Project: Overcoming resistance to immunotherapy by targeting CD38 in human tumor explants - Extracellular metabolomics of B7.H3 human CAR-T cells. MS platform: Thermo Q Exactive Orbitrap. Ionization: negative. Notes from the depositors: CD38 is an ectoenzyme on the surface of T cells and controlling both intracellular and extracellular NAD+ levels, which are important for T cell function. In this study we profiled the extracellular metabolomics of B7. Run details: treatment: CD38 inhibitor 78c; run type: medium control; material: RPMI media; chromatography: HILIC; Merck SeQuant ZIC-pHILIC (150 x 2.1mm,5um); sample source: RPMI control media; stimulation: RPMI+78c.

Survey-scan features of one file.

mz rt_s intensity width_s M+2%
538.818 647 5.4e5 13 -
618.786 647 5.1e5 12 -
426.818 647 3.5e5 9 -
716.763 647 3.5e5 10 -
194.930 647 3.4e5 12 -
518.843 647 3.1e5 5 -
495.865 647 3.0e5 14 -
80.963 647 2.9e5 10 -
610.801 648 2.5e6 15 -
86.024 648 1.1e6 10 -
337.088 648 8.6e5 22 -
534.803 648 5.8e5 20 -
436.827 648 5.5e5 21 -
296.869 648 5.0e5 10 -
176.950 648 2.6e5 12 -
115.003 649 2.3e6 5 -
172.025 649 2.2e6 12 -
314.879 649 1.7e6 13 -
96.995 649 7.9e5 10 -
252.924 649 6.1e5 27 -
126.019 649 4.9e5 17 -
298.857 649 4.5e5 9 -
308.057 649 4.2e5 16 -
153.019 649 2.9e5 20 -
632.782 649 2.7e5 17 -
234.913 651 7.3e5 22 -
142.014 651 5.9e5 10 -
236.040 651 5.4e5 10 -
371.025 651 5.1e5 16 -
137.940 651 4.5e5 21 -
114.019 651 4.0e5 15 -
200.943 651 3.8e5 29 -
358.887 651 2.6e5 15 -
274.980 652 9.6e5 14 -
179.046 652 6.0e5 7 -
221.060 652 6.0e5 9 -
333.059 652 5.3e5 10 -
136.949 652 5.1e5 21 -
135.030 653 2.7e6 17 -
376.020 653 8.6e5 7 -
206.030 653 6.8e5 15 -
226.035 653 4.3e5 10 -
141.067 653 3.7e5 13 -
230.990 653 3.0e5 7 -
363.001 654 1.6e6 9 -
275.021 654 1.3e6 6 -
135.945 654 1.1e6 21 -
179.049 654 5.5e5 9 -
183.041 654 2.8e5 12 -
321.026 654 2.8e5 22 -
441.069 654 2.7e5 14 -
107.023 654 2.5e5 13 -
319.011 655 2.6e6 8 -
395.027 655 2.6e6 9 -
291.083 655 2.1e6 13 -
443.034 655 1.6e6 10 -
243.062 655 1.5e6 12 -
351.037 655 1.3e6 8 -
333.027 655 1.3e6 8 -
349.021 655 1.1e6 9 -
299.014 655 8.2e5 13 -
238.976 655 7.6e5 8 -
281.970 655 7.6e5 9 -
285.018 655 7.4e5 12 -
215.032 655 7.2e5 10 -
318.015 655 6.4e5 8 -
394.031 655 5.8e5 9 -
189.004 655 5.6e5 10 -
205.052 655 5.3e5 9 -
170.046 655 4.5e5 12 -
532.840 655 4.0e5 14 -
350.041 655 3.9e5 6 -
380.943 655 3.8e5 9 -
630.819 655 3.1e5 10 -
261.024 655 2.9e5 18 -
305.032 655 2.7e5 9 -
359.119 655 2.6e5 7 -
428.028 655 2.5e5 6 -
200.986 656 1.2e6 10 -
141.019 656 1.0e6 16 -
321.063 656 1.0e6 8 -
429.024 656 9.5e5 8 -
162.048 656 7.0e5 16 -
159.029 656 6.4e5 21 -
323.061 656 6.2e5 15 -
312.977 656 5.2e5 13 -
201.037 656 4.1e5 8 -
531.053 656 4.0e5 7 -
96.977 656 3.9e5 17 -
362.005 656 3.6e5 12 -
230.996 656 3.6e5 13 -
511.110 656 3.2e5 9 -
284.022 656 2.9e5 9 -
133.019 656 2.9e5 8 -
451.019 656 2.8e5 9 -
121.040 656 2.5e5 13 -
364.056 658 1.9e6 7 -
279.071 658 1.4e6 14 -
106.022 658 8.2e5 17 -
379.068 658 8.0e5 8 -
193.035 658 6.8e5 20 -
131.046 658 6.8e5 25 -
187.024 658 3.8e5 10 -
293.068 658 3.6e5 7 -
434.864 658 3.5e5 15 -
293.051 658 3.5e5 15 -
170.997 658 3.4e5 20 -
396.903 658 3.0e5 7 -
316.954 658 2.6e5 10 -
378.886 658 2.6e5 22 -
196.894 659 1.3e6 12 -
140.983 659 1.1e6 9 -
397.079 659 5.5e5 9 -
213.051 659 4.4e5 9 -
360.944 659 4.3e5 9 -
257.041 659 4.0e5 10 -
259.045 659 3.7e5 9 -
213.040 659 3.3e5 10 -
177.040 659 3.2e5 16 -
727.066 659 2.8e5 10 -
151.051 659 2.7e5 25 -
248.040 659 2.5e5 14 -
261.007 660 2.3e6 9 -
143.035 660 1.4e6 42 -
469.203 660 8.2e5 14 -
170.993 660 8.2e5 15 -
142.998 660 7.9e5 12 -
316.937 660 5.2e5 10 -
532.113 660 3.2e5 12 -
243.014 660 2.8e5 13 -
629.089 661 1.1e6 12 -
218.030 661 1.1e6 12 -
407.083 661 3.0e5 27 -
460.060 661 2.9e5 10 -
124.988 661 2.8e5 13 -
362.084 662 2.6e6 31 -
245.030 662 1.6e6 10 -
319.030 662 1.4e6 9 -
185.009 662 1.1e6 10 -
257.030 662 6.4e5 10 -
335.073 662 5.5e5 13 -
461.057 662 4.5e5 10 -
351.104 662 4.2e5 12 -
749.050 662 3.9e5 9 -
321.046 662 3.6e5 16 -
380.063 662 3.4e5 10 -
198.004 662 3.3e5 12 -
266.087 662 3.2e5 9 -
531.110 663 2.4e6 12 -
395.063 663 1.9e6 9 -
305.062 663 8.6e5 9 -
201.004 663 7.2e5 13 -
394.067 663 5.4e5 10 -
651.071 663 4.3e5 10 -
249.061 663 3.9e5 14 -
186.004 663 3.8e5 8 -
553.092 663 3.5e5 10 -
307.030 663 3.5e5 12 -
367.051 663 3.5e5 8 -
263.040 663 2.5e5 17 -
113.024 664 2.7e6 90 -
149.009 664 8.0e5 9 -
247.045 664 6.6e5 8 -
146.993 664 6.4e5 8 -
455.115 664 5.5e5 13 -
439.130 664 4.5e5 15 -
424.041 664 4.1e5 6 -
275.135 664 2.7e5 13 -
131.082 666 2.8e6 12 -
477.068 666 1.6e6 10 -
425.037 666 1.5e6 6 -
217.035 666 1.0e6 10 -
267.107 666 8.5e5 12 -
371.134 666 4.1e5 12 -
769.301 666 3.7e5 9 -
476.072 666 3.3e5 8 -
156.077 666 2.8e5 12 -
407.027 667 2.7e6 20 5
406.031 667 7.5e5 9 -
671.322 667 6.6e5 10 -
123.902 667 3.0e5 59 -
215.114 667 2.9e5 17 -
381.047 667 2.5e5 24 -
365.016 667 2.5e5 29 -
392.015 668 1.4e6 15 -
469.063 668 7.6e5 17 -
163.113 668 3.1e5 474 -
287.135 669 2.5e5 14 -
543.178 670 1.9e6 9 -
641.157 670 9.6e5 10 -
96.977 670 6.6e5 61 -
663.138 670 4.1e5 10 -
135.020 670 3.9e5 10 -
380.035 670 3.2e5 15 -
422.975 670 3.1e5 14 -
116.071 671 8.8e5 158 -
183.029 671 2.7e5 32 -
307.047 673 2.0e6 14 -
279.052 673 1.4e6 16 -
145.098 673 1.1e6 13 -
346.947 673 7.3e5 27 -
378.036 673 6.8e5 15 -
105.757 673 5.3e5 13 -
217.119 673 4.0e5 14 -
161.026 673 2.7e5 22 -
379.032 674 2.1e6 17 -
456.992 674 1.4e6 15 -
437.017 674 1.3e6 12 -
152.986 674 3.5e5 14 -
278.056 674 3.5e5 14 -
565.161 674 3.2e5 12 -
422.789 674 2.6e5 9 -
135.035 675 1.9e6 21 -
228.996 675 1.4e6 27 -
157.011 675 1.0e6 16 -
326.973 675 8.6e5 16 -
422.983 675 5.6e5 14 -
72.993 675 3.2e5 13 -
415.036 676 2.7e6 17 -
135.024 676 1.7e6 17 -
350.041 676 7.4e5 17 -
458.999 676 4.9e5 12 -
91.022 676 4.7e5 408 -
363.086 676 4.1e5 29 -
306.051 676 3.9e5 13 -
207.025 676 3.9e5 14 -
208.046 676 2.9e5 7 -
135.025 677 1.3e6 13 -
390.954 677 8.6e5 25 -
201.135 677 6.5e5 15 -
207.004 677 3.6e5 17 -
328.937 678 1.1e6 23 -
422.998 678 1.1e6 6 -
117.019 678 1.1e6 35 -
219.175 678 5.7e5 495 -
176.020 678 4.4e5 13 -
217.976 678 3.3e5 10 -
135.072 678 3.1e5 7 -
103.999 678 2.9e5 48 -
417.064 678 2.7e5 10 -
207.006 678 2.6e5 6 -
156.030 679 1.9e6 16 -
338.072 679 1.2e6 15 -
363.068 679 1.1e6 13 -
273.024 679 7.9e5 12 -
392.027 679 7.6e5 9 -
291.083 679 6.7e5 14 -
321.046 679 4.5e5 14 -
231.109 681 6.0e5 12 -
221.030 681 2.7e5 29 -
310.988 682 2.0e6 29 4
178.050 682 1.7e6 13 -
306.939 682 5.2e5 19 -
309.991 682 5.1e5 25 -
220.976 682 4.5e5 13 -
313.019 682 4.2e5 10 -
380.063 682 3.3e5 19 -
348.955 682 3.1e5 24 -
239.003 683 1.2e6 35 -
363.037 683 4.7e5 17 -
335.073 683 4.6e5 13 -
238.007 683 3.7e5 27 -
200.020 683 3.3e5 14 -
387.969 684 3.6e5 20 -
179.019 684 3.2e5 13 -
466.942 685 2.7e5 16 -
242.961 685 2.5e5 46 -
388.965 686 1.3e6 22 -
255.014 686 2.7e5 14 -
425.080 688 6.8e5 12 -
428.084 689 2.8e6 12 9
247.045 689 3.6e5 10 -
432.091 689 3.4e5 10 -
201.051 690 1.2e6 9 -
293.051 690 5.5e5 25 -
267.035 690 3.6e5 14 -
341.072 692 7.0e5 13 -
275.040 692 6.7e5 21 -
316.980 692 3.6e5 26 -
335.042 693 2.5e6 14 -
204.998 693 6.3e5 16 -
275.088 693 4.7e5 11 -
263.040 693 3.8e5 33 -
185.045 693 2.7e5 15 -
219.562 695 2.4e6 13 -
368.059 695 1.9e6 11 8
334.046 695 6.2e5 14 -
379.050 695 3.2e5 13 -
559.059 695 2.8e5 11 -
245.030 696 9.3e5 15 -
454.088 696 9.3e5 13 -
257.030 696 8.1e5 14 -
665.215 696 3.0e5 19 -
206.030 696 2.9e5 15 -
246.991 697 3.1e5 15 -
289.067 697 2.6e5 12 -
365.081 698 1.1e6 12 -
335.006 698 8.7e5 8 -
235.045 698 7.5e5 18 -
178.982 699 1.0e6 11 -
300.949 699 1.0e6 9 -
302.146 699 4.3e5 12 -
258.920 699 4.0e5 40 -
242.030 699 2.9e5 13 -
149.009 700 2.7e6 11 -
222.972 700 6.0e5 11 -
580.258 700 5.9e5 77 -
201.040 700 3.9e5 18 -
291.035 700 2.6e5 23 -
157.014 700 2.5e5 24 -
139.040 702 9.8e5 9 -
194.905 702 4.8e5 29 -
344.073 702 2.8e5 13 -
451.072 702 2.5e5 15 -
263.051 703 8.0e5 11 -
219.062 703 6.4e5 11 -
230.996 703 2.8e5 14 -
154.947 704 7.3e5 44 -
246.025 704 3.2e5 9 -
146.046 705 1.1e6 11 -
265.056 705 5.3e5 9 -
190.035 705 3.6e5 11 -
317.062 705 3.0e5 11 -
309.046 705 2.6e5 19 -
210.931 706 5.8e5 19 -
173.957 706 2.7e5 38 -
172.957 707 2.4e6 46 -
232.924 707 6.2e5 32 -
233.030 707 5.3e5 15 -
308.154 707 3.8e5 25 -
208.934 709 1.4e6 19 -
305.051 709 4.3e5 14 -
286.911 709 3.9e5 21 -
187.024 711 7.1e5 14 -
390.981 712 1.8e6 11 4
312.007 712 1.4e6 11 -
389.985 712 4.7e5 11 -
236.023 712 3.5e5 8 -
262.952 716 7.7e5 8 -
345.057 716 6.6e5 13 -
340.930 716 4.2e5 12 -
305.062 717 1.2e6 12 -
308.072 718 6.1e5 9 -
88.985 718 5.2e5 5 -
186.965 718 5.0e5 11 -
366.927 719 1.9e6 13 10
617.153 719 1.7e6 11 11
219.062 719 6.6e5 12 -
88.985 719 5.9e5 5 -
365.930 719 5.3e5 13 -
228.920 719 3.2e5 12 -
88.992 719 2.9e5 9 -
209.975 720 2.7e6 11 -
200.965 720 2.3e6 11 -
290.946 720 1.5e6 9 7
289.948 720 1.4e6 13 -
128.968 720 1.1e6 8 17
198.954 720 9.3e5 53 -
263.051 720 8.6e5 12 -
312.942 720 7.3e5 7 -
211.971 720 5.9e5 11 -
202.941 720 4.1e5 9 -
192.961 720 3.6e5 13 -
424.919 720 3.0e5 7 -
235.045 720 2.8e5 11 -
148.954 722 2.0e6 7 -
110.970 722 1.6e6 9 -
298.916 722 1.1e6 9 -
132.995 722 1.1e6 11 -
138.987 722 6.8e5 13 -
204.979 722 3.7e5 8 -
200.952 722 3.5e5 8 -
221.938 722 2.8e5 7 -
131.998 722 2.6e5 11 -
402.925 722 2.6e5 7 -
314.945 723 4.2e5 12 -
272.935 724 2.6e5 17 -
348.916 725 7.7e5 14 -
208.937 725 6.1e5 6 -
135.045 725 5.2e5 159 -
105.019 725 4.2e5 112 -
269.942 726 1.1e6 14 -
194.940 726 4.4e5 6 -
271.938 726 4.3e5 15 -
293.051 728 8.2e5 14 -
272.918 728 5.0e5 5 -
294.179 728 4.5e5 196 -
96.965 728 3.8e5 11 -
330.891 728 2.5e5 9 -
217.035 729 7.6e5 17 -
98.967 729 4.4e5 112 -
352.832 729 2.9e5 17 -
252.914 730 1.9e6 15 -
351.037 730 3.8e5 12 -
204.998 730 2.9e5 12 -
434.826 730 2.5e5 14 -
268.996 731 9.8e5 12 -
232.883 731 8.2e5 13 -
391.018 731 6.5e5 11 -
236.883 731 6.5e5 11 -
